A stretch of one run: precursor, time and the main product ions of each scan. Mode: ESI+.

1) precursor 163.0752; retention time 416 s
105.0339	50
163.0760	100

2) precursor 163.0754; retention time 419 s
104.9931	7
105.0107	8
105.0356	49
122.0953	7
126.9637	8
163.0731	100

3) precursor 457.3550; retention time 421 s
137.1010	52
139.1227	61
142.1173	51
158.0951	52
207.0400	52
211.2103	73
213.1209	52
217.1010	78
231.1264	100
258.9921	59
285.2306	52
325.1290	53
327.1443	56
329.1867	55
423.3364	52
437.3155	71
440.3191	53
441.3522	65
454.3611	62
455.2664	81
455.3162	70
455.3402	99

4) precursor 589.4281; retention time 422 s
81.0576	2
123.0776	2
127.1457	4
195.0856	2
195.1134	2
234.0934	2
254.0927	3
275.0917	2
278.1520	2
294.1406	3
335.2949	2
337.1016	3
339.3209	2
393.3440	3
406.2247	2
409.3449	5
411.3601	2
569.3461	3
573.3683	2
587.3572	5
587.4000	6
589.4260	100

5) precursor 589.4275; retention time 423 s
183.1433	3
200.1344	3
221.1538	3
233.0786	5
234.1499	3
249.1775	2
255.2076	3
259.1635	3
265.2509	3
269.1822	3
277.2141	3
289.1653	5
293.1877	3
295.1747	4
295.2294	3
333.1894	3
337.1038	6
417.3271	4
586.3477	3
587.2878	3
587.3610	3
589.4298	100

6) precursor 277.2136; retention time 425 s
91.0473	10
95.0879	11
109.0700	6
133.1015	10
135.0381	10
135.0874	10
141.0925	17
163.1041	5
169.1123	9
181.1253	8
193.1277	13
233.2142	10
241.1450	9
242.2021	8
258.2347	6
261.2300	6
275.2114	8
275.2706	9
277.2123	100

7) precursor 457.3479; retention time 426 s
98.9819	3
99.0819	3
152.8665	3
169.1566	5
183.1441	5
185.1296	3
200.1104	3
209.0449	4
236.0621	4
241.1004	3
282.2028	3
296.2312	3
297.2431	5
337.2223	3
420.2697	5
437.3022	3
437.3341	5
438.3188	4
439.3532	7
455.3256	3
455.3553	4
457.3493	100

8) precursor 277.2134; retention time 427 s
137.1364	5
141.1268	4
174.1050	4
181.1265	5
189.1316	3
191.0655	3
193.1148	4
203.1452	5
207.1419	7
231.0584	4
273.2727	2
277.2114	100

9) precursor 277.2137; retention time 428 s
81.0618	24
91.0483	16
95.0865	30
117.0514	12
175.1185	10
191.1066	16
191.1526	24
207.1120	13
209.1539	12
222.1541	18
232.2133	15
235.1763	13
237.2284	8
277.2126	100

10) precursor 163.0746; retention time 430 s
105.0328	85
163.0745	100

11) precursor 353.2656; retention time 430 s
91.0538	8
107.0727	8
109.0983	8
156.1465	7
184.1464	7
206.1576	8
228.1949	13
230.1385	7
234.2272	8
254.2483	7
255.2232	11
279.2357	8
287.1543	9
308.2102	8
331.3017	11
331.3428	7
333.2390	9
337.2427	8
337.2726	8
351.2077	7
351.2410	11
353.2612	100

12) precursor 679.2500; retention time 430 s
337.0613	9
337.1048	43
338.1115	8
365.1382	100
366.1385	23
677.3445	4
677.4750	38

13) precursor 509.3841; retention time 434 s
189.1158	6
193.1235	6
229.1443	100
230.1480	18
245.2282	5
263.2387	8
319.2127	5
321.2337	7
321.2818	41
322.2792	6
473.3553	8
491.3656	27
492.3712	9
493.3656	7
507.2928	7
507.3565	12

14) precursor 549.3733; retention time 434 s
102.0531	3
113.0909	3
167.1121	3
179.1409	3
211.0793	3
223.1285	3
227.1529	3
233.0719	4
261.1166	3
292.2264	3
319.2271	3
320.2341	3
321.2852	3
337.1058	28
338.1041	6
403.1708	3
479.3481	3
531.3292	5
531.3693	7
546.4147	19
547.3621	35
549.3753	100

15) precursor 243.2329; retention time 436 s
93.0658	5
103.0776	6
104.0769	4
107.0765	9
116.0605	8
117.0786	8
117.0933	9
135.1202	8
138.1371	6
139.1074	5
149.1304	2
161.0939	8
167.0793	5
187.1746	11
225.1597	5
225.1779	6
243.2354	100

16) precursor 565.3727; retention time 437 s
117.0901	18
139.1059	12
176.1129	10
211.1430	13
229.1488	10
277.2190	12
298.1464	11
323.1458	11
325.1986	11
351.2129	11
435.2052	25
435.2438	49
436.2280	12
469.3422	11
517.3203	10
527.3694	17
545.3828	50
546.3814	28
547.3837	11
563.2977	22
563.3678	39
565.3718	100

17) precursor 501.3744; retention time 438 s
97.0605	3
97.0942	3
138.1059	3
157.0983	3
165.0887	2
171.1055	6
189.1145	8
197.1492	3
200.1380	3
227.1279	12
245.1429	12
246.1333	4
246.1532	3
261.1064	7
311.2561	16
342.2608	3
383.2458	3
481.3517	17
482.3473	4
498.2866	3
499.3101	4
501.3776	100

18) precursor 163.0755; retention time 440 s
105.0308	27
122.1086	7
146.0553	11
163.0728	100

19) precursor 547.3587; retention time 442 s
95.0557	2
171.1006	2
233.0661	3
237.0937	2
239.0934	2
251.1216	2
261.1630	2
261.2186	2
267.1134	4
277.2150	2
307.0945	2
319.2282	2
337.0285	2
337.1052	25
338.1064	5
347.2078	2
359.2482	2
403.2647	2
474.2967	2
545.3273	4
545.3954	6
547.3570	100

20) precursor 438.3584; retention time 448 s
111.0786	14
167.1061	14
177.1116	31
199.1316	14
212.1520	14
231.2061	14
262.1987	17
263.2388	15
265.2106	16
265.2409	21
267.2123	19
293.2157	100
306.2436	22
321.2355	14
324.2541	38
354.2688	17
385.3362	15
420.3079	22
420.3465	23
421.3157	19
421.3400	28
438.3528	49

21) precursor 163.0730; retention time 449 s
105.0115	14
105.0324	18
106.0415	13
145.0606	13
163.0724	100

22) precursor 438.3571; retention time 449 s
81.0358	12
95.0535	11
167.1268	10
181.1121	12
207.0853	17
212.1264	11
233.0398	12
236.2007	12
263.1744	11
293.2136	26
294.2054	14
306.2295	12
321.2281	19
324.2353	12
338.2586	19
403.3269	13
403.3617	14
418.3718	12
420.3405	31
421.3320	26
422.3680	13
438.3597	100

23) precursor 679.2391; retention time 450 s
123.1163	4
189.1096	4
263.2417	4
293.2102	4
337.1064	63
338.1013	7
365.1371	100
366.1400	25
399.2367	16
661.4758	6
662.4804	4
676.4767	6
677.4427	8

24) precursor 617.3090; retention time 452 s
195.0073	4
225.1436	5
259.0266	6
269.0943	5
269.1336	14
315.0871	13
316.1072	5
317.1521	5
331.0905	6
337.1037	9
351.1500	5
389.1679	9
402.0948	4
405.1701	6
443.3245	5
487.1389	4
515.2308	5
543.2325	13
561.2455	11
615.3640	6
615.4476	9
617.3052	100

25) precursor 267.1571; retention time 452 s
97.1005	20
121.0656	18
165.1049	15
167.1478	10
209.1143	16
221.2171	8
236.1138	8
248.1318	10
249.2492	9
265.1448	11
265.2620	13
267.1540	100

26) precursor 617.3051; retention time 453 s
177.0258	3
179.0710	12
259.0287	11
269.1356	9
270.1258	5
275.0194	3
287.0995	5
315.0977	17
316.0986	4
323.1665	3
331.1017	10
333.0971	5
389.1563	10
487.1700	4
517.2539	3
543.2202	5
561.2383	8
614.4171	4
615.2791	4
615.4050	8
615.4789	5
617.3054	100

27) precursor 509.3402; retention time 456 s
95.0891	14
131.0520	12
171.1396	11
193.1400	12
194.1544	100
195.1589	25
197.0694	30
212.1661	14
213.1478	12
221.1051	11
227.1356	15
249.1431	32
250.1448	16
285.2481	13
295.2111	10
307.1821	10
321.2756	12
331.1736	11
489.3557	14
490.3340	10
506.1918	11
507.3601	38

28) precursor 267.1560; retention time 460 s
96.0881	7
109.0997	15
121.0822	8
124.0857	5
149.0420	4
166.1665	6
191.1783	10
205.1995	8
209.0688	6
209.1126	8
233.2088	5
233.2385	10
247.1999	16
247.2462	8
248.1541	5
249.1570	7
249.1781	9
249.2466	5
251.1279	6
265.1461	8
265.2516	24
267.1564	100

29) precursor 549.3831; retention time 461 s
95.0878	21
109.1045	7
125.0910	7
236.1524	9
237.1169	11
255.1446	8
265.2495	9
279.2375	10
293.1233	7
297.1159	8
309.2682	16
310.2830	19
337.2655	8
393.2382	7
529.4292	8
529.4951	21
530.4936	15
546.3875	10
547.3683	16
547.4051	16
547.5070	36
549.3768	100

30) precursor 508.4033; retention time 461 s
171.1006	5
179.1359	6
189.1269	6
194.0916	6
194.1537	100
195.1528	10
197.1527	6
209.1105	7
210.1565	6
212.1660	12
213.1593	7
221.1104	8
222.1936	5
229.1392	7
235.0974	6
252.2015	5
337.2705	10
353.2138	7
491.3573	6
493.3316	7
505.3582	5
506.3849	5

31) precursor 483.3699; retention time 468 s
91.0498	15
95.0844	18
107.0621	16
125.0836	24
140.1081	17
165.1283	20
167.1388	13
180.1825	14
190.1118	16
197.0426	17
197.0650	17
229.1120	14
229.1368	13
230.1554	14
247.2353	15
258.1916	13
273.1455	18
277.1974	16
419.3382	13
480.3348	15
481.3639	20
483.3685	100

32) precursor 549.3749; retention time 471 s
121.1029	3
167.0319	2
178.1678	3
190.1107	3
193.1605	2
213.2141	2
215.1207	3
227.1561	3
234.0373	3
245.1329	2
264.1833	4
267.0834	4
267.1227	4
270.1526	3
276.2041	2
337.1121	9
350.2146	2
533.4391	2
547.2869	4
547.3718	6
547.4790	3
549.3792	100

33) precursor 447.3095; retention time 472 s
106.0497	6
145.0892	14
160.1186	6
169.0266	8
169.0500	6
181.1991	7
249.2555	7
259.0262	9
275.2059	9
279.2591	8
289.2031	9
303.1492	6
303.2289	100
343.1701	7
347.2076	6
357.3259	7
389.1707	14
411.3916	7
445.1738	17
445.2267	50
445.3482	10
447.3152	10

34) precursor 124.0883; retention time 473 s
123.0809	27
124.0620	29
124.0857	100
124.1495	4

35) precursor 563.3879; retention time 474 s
95.0851	52
105.0114	34
115.0693	39
125.1325	33
163.1106	36
181.1350	36
194.1543	33
203.1175	40
207.0415	38
207.1204	82
207.1387	100
227.1222	34
247.2478	35
251.1306	36
265.1591	38
298.1495	54
305.2338	34
321.2345	35
323.1975	34
560.3214	36
560.4408	35
561.4374	33

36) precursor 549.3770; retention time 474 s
98.0598	36
121.0622	31
164.1537	41
165.1369	39
177.1166	38
214.0398	36
229.1424	35
233.0745	46
234.7886	31
266.1883	33
277.1930	39
279.2260	37
295.2239	55
321.2553	53
337.1107	73
409.2587	32
495.2372	31
531.3664	38
546.4038	48
547.3054	68
547.3605	100
547.4509	32

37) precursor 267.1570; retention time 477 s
111.1127	96
119.0628	71
195.1536	74
222.0898	31
247.2309	69
248.2575	71
249.1351	90
249.1568	79
265.2309	50
265.2615	100

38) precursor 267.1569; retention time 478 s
145.1043	12
165.1265	11
248.1163	12
249.1419	9
250.1555	3
267.1535	100

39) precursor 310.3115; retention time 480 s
93.0666	100
137.0900	100
151.1557	100
165.0910	54
210.1413	40
211.1322	86
211.1671	76
249.2750	84
256.2648	63
260.2061	81
264.1949	48
290.1816	48
292.1938	54

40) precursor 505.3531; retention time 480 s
107.0489	8
181.0457	10
223.0965	13
227.1230	9
233.2179	11
235.1286	9
246.1948	12
261.1049	12
303.2252	10
305.2319	8
307.1745	8
333.2755	13
335.2599	9
337.2953	10
360.1923	16
361.1197	10
361.2700	100
362.2644	10
431.2973	11
449.9592	15
489.2117	10
505.3461	79

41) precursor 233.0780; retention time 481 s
232.1499	3
232.1952	4
233.0015	3
233.0323	13
233.0787	100

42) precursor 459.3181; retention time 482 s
113.8462	21
137.1011	20
161.1347	21
163.1028	24
169.8766	23
197.0537	18
200.2020	16
217.1938	16
257.1917	15
260.2092	14
261.1661	22
261.2113	14
270.2568	17
303.1734	18
303.2263	100
317.2605	19
392.3549	24
424.3164	16
443.2849	20
443.3882	17
457.2753	67
457.3743	15

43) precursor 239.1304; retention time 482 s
105.0299	18
163.0310	20
163.0822	100
164.0520	14

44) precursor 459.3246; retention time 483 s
213.1016	3
224.2083	3
227.1345	5
245.2327	4
263.2408	3
285.1532	4
295.2381	4
299.2466	4
303.1604	4
303.2290	28
315.2418	3
319.3160	3
321.2467	3
341.2619	5
401.2032	5
401.3498	3
429.2967	3
430.2932	4
442.2083	3
444.3058	8
457.3788	6
459.3220	100

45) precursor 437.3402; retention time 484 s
109.1005	4
148.0537	4
160.8354	5
174.1419	5
199.1466	5
205.1665	5
225.0435	4
240.2676	4
243.1276	7
257.1978	5
265.1430	4
280.2751	5
301.2594	5
328.3168	5
395.2891	4
399.3606	8
409.3515	4
419.3073	4
421.3463	4
432.2525	4
435.2830	10
437.3389	100

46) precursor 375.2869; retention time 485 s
247.1848	100
265.2799	80
357.2728	39
373.2362	76
373.2874	56
373.3138	95

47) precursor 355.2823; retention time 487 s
101.0499	9
131.0790	32
165.1599	9
173.0964	16
191.1802	11
223.2484	14
230.1483	14
233.2269	18
247.2290	9
261.2149	9
279.2276	36
285.2014	11
287.1849	19
295.2731	6
313.2822	16
319.1376	9
326.1687	15
332.3080	6
339.3263	10
353.2118	7
353.2746	11
355.2858	100

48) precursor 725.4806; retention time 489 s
95.0833	24
171.1067	28
185.1298	20
189.1178	30
227.1248	65
228.1269	25
239.2414	17
451.2232	38
469.2408	100
470.2216	19
470.2532	28
483.3211	20
483.3602	51
519.3664	17
537.3537	26
705.4781	19
707.4630	14
708.4724	20
722.4446	16
723.2470	16
723.3973	21
723.4869	24

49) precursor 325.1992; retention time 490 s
109.0047	9
109.0890	9
125.0628	8
135.1216	10
137.1299	7
171.0964	11
173.1015	8
194.0663	5
215.1856	5
243.2306	8
256.2521	9
267.2718	29
268.2497	6
268.2774	4
285.2378	11
285.2791	25
286.2669	6
303.0533	6
304.2197	2
308.2154	7
323.2902	7
325.2031	100

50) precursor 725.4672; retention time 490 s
98.0548	24
109.0879	22
117.0938	22
171.1067	23
189.1183	23
227.1234	92
255.1543	26
309.1974	26
313.2708	21
417.3385	22
451.2437	37
453.2385	29
469.2355	97
483.3249	23
483.3738	100
484.3720	25
494.2883	22
537.3809	65
539.3746	26
539.4019	25
549.3222	21
723.3714	49

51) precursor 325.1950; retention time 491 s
109.1033	15
151.1263	7
217.1248	9
228.2029	9
243.2113	12
256.2487	13
267.2587	13
275.2714	22
284.2913	11
285.2586	13
285.2819	23
286.2622	8
288.9812	11
297.8095	3
303.2800	5
305.1055	8
305.2158	15
325.1985	100

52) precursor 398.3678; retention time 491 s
97.0960	11
168.0588	8
168.1429	6
175.1096	15
183.1271	9
187.1191	10
189.1283	7
207.1487	7
236.2374	6
247.2403	18
258.2267	6
298.1628	8
298.2291	11
298.2723	100
299.2798	19
328.3042	8
336.1761	7
379.3474	7
381.3038	10
381.3589	10
383.2966	8
396.3142	7

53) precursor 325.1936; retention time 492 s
173.1511	50
173.9864	17
194.2030	16
197.1961	37
227.1911	32
231.0975	45
235.2349	68
236.1400	31
239.1235	50
257.2508	100
265.2598	52
267.1440	50
267.2613	69
275.2689	34
285.2797	50
305.1820	16
307.2616	17
308.1283	27
322.9960	30
323.1612	64
323.2540	53

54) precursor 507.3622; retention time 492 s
97.0482	6
151.1554	6
153.1316	12
163.1558	6
213.1499	18
227.1216	7
229.1525	9
251.1161	11
252.1212	5
259.2199	5
261.2124	5
263.1610	5
267.1352	10
277.2395	7
313.2793	6
321.2486	8
338.2785	7
487.4238	7
504.3506	5
504.4036	13
505.3221	5
507.3593	100

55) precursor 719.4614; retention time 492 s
137.0292	14
191.1862	11
195.1143	11
227.1264	23
249.1900	13
265.2211	16
294.2092	11
355.1849	13
366.1046	10
405.2614	11
407.2430	12
429.2474	10
437.1870	11
438.1858	11
575.3502	12
591.3152	11
591.4072	10
593.2889	13
671.5032	10
717.4746	21
717.5083	24
719.4695	100

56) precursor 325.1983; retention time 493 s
177.0535	13
178.1644	20
189.2023	5
256.2675	14
323.2896	10
325.1989	100

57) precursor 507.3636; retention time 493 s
140.1150	6
170.1003	5
183.1270	6
195.1001	15
197.1892	6
214.1292	5
223.1899	5
225.1354	6
229.1411	6
229.1671	6
235.1155	5
236.1571	4
252.1375	4
338.2710	5
339.3031	4
351.2038	6
416.3645	5
458.3682	5
491.3873	5
504.3581	5
505.3559	6
507.3661	100

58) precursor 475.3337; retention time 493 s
98.1039	5
166.1222	4
180.1536	4
195.0780	8
195.1015	8
298.2791	6
303.2297	100
304.2343	27
331.2795	5
475.3358	13

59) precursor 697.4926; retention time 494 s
183.1099	35
210.1568	34
213.1163	35
215.0862	31
227.0957	35
227.1251	100
245.1284	37
337.1140	32
369.2169	32
384.2132	34
397.1746	35
397.2082	33
413.2258	39
415.2343	74
423.1309	34
509.3686	73
510.4029	33
537.3855	36
662.4045	30
679.4789	67
680.4892	45
681.4841	34

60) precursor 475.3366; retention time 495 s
195.1010	5
215.1254	5
236.1177	6
239.1742	9
289.1936	4
303.1634	4
303.2303	100
304.2300	28
305.2374	5
387.2688	4

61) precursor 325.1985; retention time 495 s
97.1003	100
108.0937	60
126.1007	81
145.0559	49
185.1694	74
209.1452	96
238.1835	53
267.1255	55
323.1820	68

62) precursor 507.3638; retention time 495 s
85.0526	19
125.0953	18
155.1012	19
159.1245	20
211.0926	15
235.1030	18
251.1039	14
252.2224	14
257.2051	17
261.0643	18
269.1177	20
269.2289	21
275.1654	21
311.2229	17
337.2730	14
349.2517	19
349.3056	24
361.2725	15
399.3205	14
430.3548	16
505.3714	15
507.3668	100

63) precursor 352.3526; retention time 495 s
89.0490	67
97.1065	100
107.0835	79
109.1065	86
111.0613	65
161.1355	65
170.1512	69
184.1691	79
197.1477	15
199.1812	54
209.1769	90
212.2047	62
261.2115	72
283.8271	24
305.1891	56
316.2159	46
333.1786	49
334.2642	44

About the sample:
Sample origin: Homo sapiens
Instrument: maXis
Clinical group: deceased
Extract: 80% methanol
Treatment: decomposition of donor body outdoors
Method: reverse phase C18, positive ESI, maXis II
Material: skin swab
Title: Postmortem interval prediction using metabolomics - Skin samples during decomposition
